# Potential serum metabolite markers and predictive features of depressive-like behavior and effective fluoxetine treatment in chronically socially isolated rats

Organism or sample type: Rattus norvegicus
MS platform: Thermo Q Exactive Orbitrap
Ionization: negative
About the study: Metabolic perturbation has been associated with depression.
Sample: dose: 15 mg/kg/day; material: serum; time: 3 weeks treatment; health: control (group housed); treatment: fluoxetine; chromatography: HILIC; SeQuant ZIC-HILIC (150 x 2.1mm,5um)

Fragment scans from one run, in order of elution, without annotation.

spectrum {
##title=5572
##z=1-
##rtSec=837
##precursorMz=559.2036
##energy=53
m/z  rel. int.
66.9342  10
78.9594  100
91.9758  24
168.0435  17
302.1026  16
323.2434  15
}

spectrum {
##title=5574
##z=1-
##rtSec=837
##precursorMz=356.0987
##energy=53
m/z  rel. int.
56.9136  35
59.0138  36
85.0303  43
91.9758  58
93.0356  53
356.0987  100
}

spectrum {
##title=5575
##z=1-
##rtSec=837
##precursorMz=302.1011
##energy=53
m/z  rel. int.
60.9021  36
78.9596  100
80.9636  57
118.0896  39
136.1165  49
147.8250  52
244.0847  58
261.1107  43
}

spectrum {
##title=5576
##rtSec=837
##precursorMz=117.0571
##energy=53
m/z  rel. int.
56.7517  67
62.3476  75
64.8459  76
65.7818  69
73.0297  98
117.0571  100
}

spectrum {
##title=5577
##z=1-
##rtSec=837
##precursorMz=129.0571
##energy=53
m/z  rel. int.
78.3595  55
85.0660  100
112.0071  57
}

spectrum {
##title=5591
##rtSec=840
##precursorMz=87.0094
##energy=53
m/z  rel. int.
62.3814  15
63.5197  15
78.4778  18
87.0095  100
}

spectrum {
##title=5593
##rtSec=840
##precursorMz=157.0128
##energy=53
m/z  rel. int.
71.3812  17
85.3230  16
85.9705  14
89.0249  100
106.9966  15
}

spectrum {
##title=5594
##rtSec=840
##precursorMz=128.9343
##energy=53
m/z  rel. int.
50.2619  74
51.7989  77
53.8705  73
60.0649  80
84.9434  100
}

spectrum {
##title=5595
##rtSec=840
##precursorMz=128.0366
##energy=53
m/z  rel. int.
63.9899  41
78.9528  37
93.8951  43
99.0477  60
128.0368  100
}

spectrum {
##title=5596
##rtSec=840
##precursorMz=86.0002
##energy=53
m/z  rel. int.
52.3718  45
58.5122  41
73.8299  69
86.0004  100
}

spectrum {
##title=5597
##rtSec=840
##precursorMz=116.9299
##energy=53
m/z  rel. int.
59.0137  58
73.0296  95
99.9268  100
116.9299  51
}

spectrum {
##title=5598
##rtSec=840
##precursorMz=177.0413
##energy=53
m/z  rel. int.
50.7094  75
59.4294  89
63.6645  74
91.9745  92
97.6245  86
123.2396  87
146.0714  100
}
